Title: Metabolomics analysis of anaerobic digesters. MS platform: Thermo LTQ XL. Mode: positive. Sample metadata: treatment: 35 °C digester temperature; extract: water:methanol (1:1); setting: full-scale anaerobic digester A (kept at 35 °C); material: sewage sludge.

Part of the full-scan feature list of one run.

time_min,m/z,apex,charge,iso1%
11.41,105.110,3.5e4,-,-
11.43,310.092,2.0e5,-,-
11.43,308.103,6.3e4,-,-
11.43,615.184,4.7e4,-,-
11.43,286.120,4.4e4,-,-
11.43,597.172,4.4e4,-,-
11.43,308.105,3.4e4,-,-
11.43,105.023,3.2e4,-,-
11.43,366.054,3.1e4,-,-
11.43,565.625,2.9e4,-,-
11.43,510.057,2.5e4,-,-
11.43,164.112,2.3e4,-,-
11.43,498.253,2.1e4,-,-
11.43,463.302,2.0e4,-,-
11.43,580.257,1.9e4,-,-
11.44,366.975,1.1e5,-,-
11.44,326.067,5.5e4,-,-
11.44,452.637,4.9e4,-,-
11.44,268.097,4.5e4,-,-
11.44,539.254,2.9e4,2,64
11.44,114.091,2.3e4,-,-
11.44,621.259,2.1e4,-,-
11.44,173.787,1.8e4,-,-
11.46,105.995,1.4e5,1,13
11.46,325.072,7.7e4,-,-
11.47,82.945,3.7e4,-,-
11.47,286.107,2.8e4,-,-
11.48,105.007,3.6e4,-,-
11.48,311.095,2.8e4,-,-
11.48,451.616,2.1e4,-,-
11.48,104.107,1.3e4,-,-
11.48,472.613,9.7e3,-,-
11.50,156.042,1.7e4,-,-
11.50,222.152,1.5e4,-,-
11.50,218.033,1.5e4,-,-
11.51,165.109,3.8e4,-,-
11.53,262.981,9.2e4,-,-
11.53,308.087,3.5e4,-,-
11.53,286.970,2.2e4,-,-
11.53,203.972,2.1e4,-,-
11.53,611.172,1.6e4,-,-
11.54,148.060,2.8e4,-,-
11.54,392.096,2.4e4,-,-
11.54,330.061,2.1e4,-,-
11.54,320.094,1.8e4,-,-
11.54,382.949,1.8e4,-,-
11.54,570.837,1.7e4,-,-
11.54,559.845,1.5e4,-,-
11.54,459.137,1.4e4,-,-
11.54,73.707,1.3e4,-,-
11.56,428.054,4.3e4,-,-
11.56,299.044,1.3e4,-,-
11.57,346.051,8.3e4,-,-
11.59,204.967,3.3e4,-,-
11.59,368.051,1.5e4,-,-
11.59,207.159,1.0e4,-,-
11.60,325.073,7.6e4,-,-
11.60,178.125,4.1e4,-,-
11.60,570.336,2.2e4,-,-
11.60,352.005,2.1e4,-,-
11.60,121.974,2.0e4,-,-
11.60,277.061,1.6e4,-,-
11.62,308.089,4.5e4,-,-
11.62,96.921,4.1e4,-,-
11.63,324.076,2.1e4,-,-
11.63,242.962,1.7e4,-,-
11.63,131.162,1.0e4,-,-
11.64,81.988,5.4e4,-,-
11.64,559.345,2.1e4,-,-
11.64,64.023,1.7e4,-,-
11.67,326.067,6.2e4,-,-
11.67,300.946,3.8e4,-,-
11.67,285.975,1.9e4,-,-
11.67,203.973,1.8e4,-,-
11.69,122.964,6.3e4,-,-
11.69,104.982,1.1e4,-,-
11.69,216.063,1.1e4,-,-
11.70,260.928,2.6e4,-,-
11.70,164.105,1.7e4,-,-
11.70,308.111,1.5e4,-,-
11.70,391.284,1.1e4,-,-
11.70,118.086,9.3e3,-,-
11.72,286.100,2.2e4,-,-
11.72,308.079,1.4e4,-,-
11.72,120.969,1.3e4,-,-
11.72,286.097,1.2e4,-,-
11.72,106.996,1.1e4,-,-
11.73,311.095,2.3e4,-,-
11.73,289.112,1.8e4,-,-
11.73,164.114,1.3e4,-,-
11.75,406.072,5.7e4,-,-
11.75,286.105,3.3e4,-,-
11.75,106.971,1.4e4,-,-
11.78,212.106,3.3e4,-,-
11.79,195.079,2.1e5,-,-
11.79,217.061,1.1e5,-,-
11.79,326.067,5.4e4,-,-
11.79,105.007,1.8e4,-,-
11.82,218.943,8.8e4,-,-
11.82,239.043,3.4e4,-,-
11.82,222.004,2.7e4,-,-
11.82,260.928,2.0e4,-,-
11.82,101.071,1.7e4,-,-
11.82,164.113,1.6e4,-,-
11.82,413.085,1.4e4,-,-
11.82,59.059,1.1e4,-,-
11.82,507.329,1.0e4,-,-
11.84,178.924,1.1e4,-,-
11.85,136.940,2.6e5,-,-
11.85,308.090,3.3e4,-,-
11.85,321.047,1.0e4,-,-
11.87,120.964,2.1e4,-,-
11.87,76.075,1.6e4,-,-
11.87,324.076,1.6e4,-,-
11.88,233.035,2.8e4,-,-
11.88,118.086,1.0e4,-,-
11.89,255.017,1.7e4,-,-
11.89,220.941,1.3e4,-,-
11.89,388.036,1.3e4,-,-
11.89,124.087,9.2e3,-,-
11.91,286.101,2.1e4,-,-
11.91,98.918,1.5e4,-,-
11.91,308.253,9.4e3,-,-
11.92,180.987,5.5e4,-,-
11.92,433.006,1.5e4,-,-
11.92,391.283,1.0e4,-,-
11.94,601.690,1.4e4,-,-
11.95,80.948,5.4e4,-,-
11.95,96.921,4.4e4,-,-
11.95,64.001,1.6e4,-,-
11.95,331.077,1.5e4,-,-
11.95,144.927,1.2e4,-,-
11.97,308.102,6.1e4,-,-
11.97,268.098,4.5e4,-,-
11.97,286.127,1.8e4,-,-
11.97,196.083,1.4e4,-,-
11.97,106.996,9.5e3,-,-
11.98,609.175,6.9e4,-,-
11.98,360.958,3.3e4,-,-
11.98,459.137,2.3e4,-,-
11.98,286.102,2.1e4,-,-
11.98,308.107,1.8e4,-,-
11.98,76.503,1.0e4,-,-
12.00,130.158,1.5e5,-,-
12.00,104.990,2.9e4,-,-
12.00,80.993,1.7e4,-,-
12.00,106.971,1.3e4,-,-
12.01,288.117,2.7e4,-,-
12.01,204.141,2.6e4,-,-
12.01,138.938,2.6e4,-,-
12.01,611.172,1.8e4,-,-
12.03,286.105,3.7e4,-,-
12.03,122.964,2.9e4,-,-
12.03,186.999,1.5e4,-,-
12.04,308.089,4.3e4,-,-
12.04,164.105,1.9e4,-,-
12.06,311.096,1.4e4,-,-
12.06,124.086,1.0e4,-,-
12.07,82.026,2.6e4,-,-
12.07,601.188,2.1e4,-,-
12.09,610.177,2.1e4,-,-
12.09,286.128,1.7e4,-,-
12.09,308.078,1.5e4,-,-
12.09,78.955,1.3e4,-,-
12.10,104.107,5.3e4,-,-
12.10,120.964,2.9e4,-,-
12.10,324.063,2.5e4,-,-
12.10,324.060,2.4e4,-,-
12.10,207.159,1.3e4,-,-
12.11,136.940,2.5e5,-,-
12.11,165.109,6.3e4,-,-
12.11,104.106,5.1e4,-,-
12.11,459.634,2.4e4,-,-
12.11,601.690,2.2e4,-,-
12.11,308.111,1.6e4,-,-
12.13,286.107,5.3e4,-,-
12.13,204.141,2.5e4,-,-
12.13,286.127,1.9e4,-,-
12.13,507.328,1.0e4,-,-
12.16,594.204,6.1e4,-,-
12.17,471.353,1.6e4,-,-
12.19,165.109,8.2e4,-,-
12.19,244.953,1.4e4,-,-
12.19,194.717,1.2e4,-,-
12.20,326.066,7.2e4,-,-
12.20,214.083,1.7e4,-,-
12.20,77.071,1.3e4,-,-
12.20,265.112,1.2e4,-,-
12.22,288.119,2.9e4,-,-
12.22,270.093,1.1e4,-,-
12.22,176.139,1.1e4,-,-
12.22,370.294,8.2e3,-,-
12.23,105.042,1.3e5,-,-
12.23,325.073,9.2e4,-,-
12.25,593.201,2.5e5,-,-
12.25,165.109,6.4e4,-,-
12.25,286.106,5.1e4,-,-
12.25,286.122,3.8e4,-,-
12.25,452.148,1.7e4,-,-
12.26,450.649,1.1e5,-,-
12.26,81.987,5.9e4,-,-
12.26,595.197,3.4e4,-,-
12.26,217.104,8.8e3,-,-
12.28,107.967,7.9e3,-,-
12.29,288.117,3.9e4,-,-
12.29,611.171,1.1e4,-,-
12.31,165.109,9.1e4,-,-
12.31,178.125,4.2e4,-,-
12.31,593.703,3.3e4,-,-
12.31,166.016,1.2e4,-,-
12.32,286.128,1.9e4,-,-
12.32,286.094,1.8e4,-,-
12.32,285.974,1.1e4,-,-
12.34,326.067,7.3e4,-,-
12.34,96.921,4.8e4,-,-
12.34,451.150,4.7e4,2,65
12.34,345.170,3.6e4,-,-
12.34,459.136,2.4e4,-,-
12.34,382.028,2.1e4,-,-
12.34,311.094,1.6e4,-,-
12.34,194.718,8.3e3,-,-
12.35,324.078,1.6e4,-,-
12.35,162.950,1.2e4,-,-
12.35,124.095,9.8e3,-,-
12.35,269.096,8.2e3,-,-
12.37,80.947,3.3e4,-,-
12.37,124.086,1.2e4,-,-
12.38,289.113,2.1e4,-,-
12.38,412.081,1.5e4,-,-
12.38,391.284,1.3e4,-,-
12.38,79.991,1.2e4,-,-
12.38,260.927,1.1e4,-,-
12.39,268.103,3.3e4,-,-
12.41,192.141,1.2e5,-,-
12.41,79.990,1.4e4,-,-
12.42,344.166,3.3e5,-,-
12.42,268.097,5.6e4,-,-
12.42,386.073,2.8e4,-,-
12.42,164.103,1.6e4,-,-
12.42,305.156,1.0e4,-,-
12.44,697.522,3.6e4,-,-
12.44,286.183,1.1e4,-,-
12.44,306.263,9.4e3,-,-
12.44,507.328,8.5e3,-,-
12.45,166.114,1.2e4,-,-
12.45,106.971,9.7e3,-,-
12.47,346.163,2.4e4,-,-
12.47,610.178,1.2e4,-,-
12.47,207.159,1.1e4,-,-
12.50,325.073,1.2e5,1,14
12.50,98.919,1.1e4,-,-
12.51,81.987,5.0e4,-,-
12.51,269.100,1.6e4,-,-
12.51,602.185,1.3e4,-,-
12.51,124.094,8.9e3,-,-
12.53,165.109,1.1e5,-,-
12.53,286.107,5.5e4,-,-
12.53,170.128,3.0e4,-,-
12.53,59.061,1.5e4,-,-
12.53,286.254,1.1e4,-,-
12.54,104.107,2.3e4,-,-
12.54,601.690,9.8e3,-,-
12.56,458.635,4.2e4,-,-
12.56,288.117,3.5e4,-,-
12.59,345.170,2.6e4,-,-
12.59,451.648,2.0e4,-,-
12.60,308.090,4.1e4,-,-
12.60,324.062,2.8e4,-,-
12.60,104.993,2.6e4,-,-
12.60,507.328,1.5e4,-,-
12.62,311.095,1.8e4,-,-
12.63,286.106,4.0e4,-,-
12.63,473.339,2.7e4,-,-
12.63,286.098,1.5e4,-,-
12.63,98.918,1.3e4,-,-
12.63,164.118,1.2e4,-,-
12.65,165.109,1.5e5,1,5
12.65,82.026,1.9e4,-,-
12.65,121.969,1.2e4,-,-
12.65,610.178,1.1e4,-,-
12.65,435.250,9.6e3,-,-
12.65,451.213,8.3e3,-,-
12.66,325.072,9.4e4,-,-
12.66,286.120,6.0e4,-,-
12.66,458.636,3.7e4,-,-
12.66,80.948,2.4e4,-,-
12.66,146.093,1.7e4,-,-
12.66,428.055,8.1e3,-,-
12.67,308.102,3.4e4,-,-
12.67,207.159,9.4e3,-,-
12.69,324.077,2.0e4,-,-
12.69,60.045,9.2e3,-,-
12.70,375.250,8.6e3,-,-
12.72,326.067,6.3e4,-,-
12.72,140.001,5.1e4,-,-
12.72,176.139,1.8e4,-,-
12.73,82.026,2.3e4,-,-
12.73,286.129,1.8e4,-,-
12.73,217.104,1.2e4,-,-
12.73,602.190,1.1e4,-,-
12.75,288.110,2.1e5,1,10
12.75,96.921,3.7e4,-,-
12.75,268.097,3.5e4,-,-
12.75,402.046,1.7e4,-,-
12.75,146.099,1.1e4,-,-
12.75,285.973,9.2e3,-,-
12.75,243.287,8.9e3,-,-
12.76,123.091,1.5e5,-,-
12.76,449.216,4.2e4,-,-
12.76,212.086,3.8e4,-,-
12.76,370.295,9.1e3,-,-
12.78,364.091,4.8e4,-,-
12.78,164.102,1.7e4,-,-
12.79,118.086,1.9e4,-,-
12.79,610.179,9.6e3,-,-
12.81,286.108,5.1e4,-,-
12.81,286.131,1.4e4,-,-
12.82,114.091,2.2e4,-,-
12.82,261.130,9.1e3,-,-
12.84,288.202,1.4e4,-,-
12.85,286.098,1.6e4,-,-
12.85,553.205,1.0e4,-,-
12.85,194.718,9.5e3,-,-
12.85,268.083,8.9e3,-,-
12.88,222.152,2.2e4,-,-
12.88,146.093,2.0e4,-,-
12.88,286.254,9.1e3,-,-
12.90,88.075,1.7e5,-,-
12.90,268.103,2.8e4,-,-
12.90,616.890,1.1e4,-,-
12.90,375.250,1.0e4,-,-
12.90,82.944,9.7e3,-,-
12.91,463.302,1.9e4,-,-
12.91,80.947,1.5e4,-,-
12.91,606.134,1.0e4,-,-
12.91,217.104,8.9e3,-,-
12.93,204.141,3.0e4,-,-
12.93,118.086,2.5e4,-,-
12.94,165.109,2.3e5,-,-
12.94,325.072,7.6e4,-,-
12.96,466.623,1.0e4,-,-
12.97,138.938,2.0e4,-,-
12.97,82.026,1.5e4,-,-
12.97,284.972,9.5e3,-,-
12.97,243.287,8.8e3,-,-
12.99,286.108,4.8e4,-,-
12.99,268.097,3.8e4,-,-
12.99,64.015,3.2e4,-,-
12.99,308.104,1.7e4,-,-
12.99,164.120,1.4e4,-,-
12.99,628.149,1.4e4,-,-
12.99,269.100,1.3e4,-,-
13.00,286.121,4.4e4,-,-
13.00,370.295,1.0e4,-,-
13.00,523.302,9.5e3,-,-
13.00,256.938,7.9e3,-,-
13.02,164.106,8.6e4,-,-
13.02,144.982,8.2e3,-,-
13.03,192.141,1.4e5,-,-
13.03,101.070,3.5e4,-,-
13.03,286.123,3.0e4,-,-
13.03,104.107,1.6e4,-,-
13.03,286.101,1.6e4,-,-
13.03,324.061,1.3e4,-,-
13.03,345.170,8.8e3,-,-
13.03,285.973,8.0e3,-,-
13.05,165.109,3.1e5,-,-
13.05,122.964,1.7e4,-,-
13.06,178.125,5.9e4,-,-
13.06,112.895,1.7e4,-,-
13.06,77.071,1.4e4,-,-
13.06,286.128,1.4e4,-,-
13.06,375.249,8.5e3,-,-
13.07,419.276,2.8e4,-,-
13.07,167.109,1.1e4,-,-
13.07,459.136,9.8e3,-,-
13.09,326.068,6.0e4,-,-
13.09,639.154,1.6e4,-,-
13.13,507.327,1.4e4,-,-
13.13,199.180,1.2e4,-,-
13.15,74.096,1.7e5,-,-
13.15,435.250,8.8e3,-,-
13.16,123.091,2.1e5,-,-
13.16,101.071,3.2e4,-,-
13.16,479.276,1.4e4,-,-
13.16,193.143,1.0e4,-,-
13.18,325.073,6.3e4,-,-
13.18,286.107,3.9e4,-,-
13.18,289.113,1.7e4,-,-
13.18,261.130,9.3e3,-,-
13.19,81.987,5.3e4,-,-
13.19,183.047,1.6e4,-,-
13.19,269.100,9.9e3,-,-
13.21,360.958,1.3e4,-,-
13.21,124.094,1.3e4,-,-
13.22,140.001,3.6e5,-,-
13.22,158.996,1.2e5,-,-
13.24,284.084,1.2e4,-,-
13.24,273.167,8.8e3,-,-
13.24,370.295,8.7e3,-,-
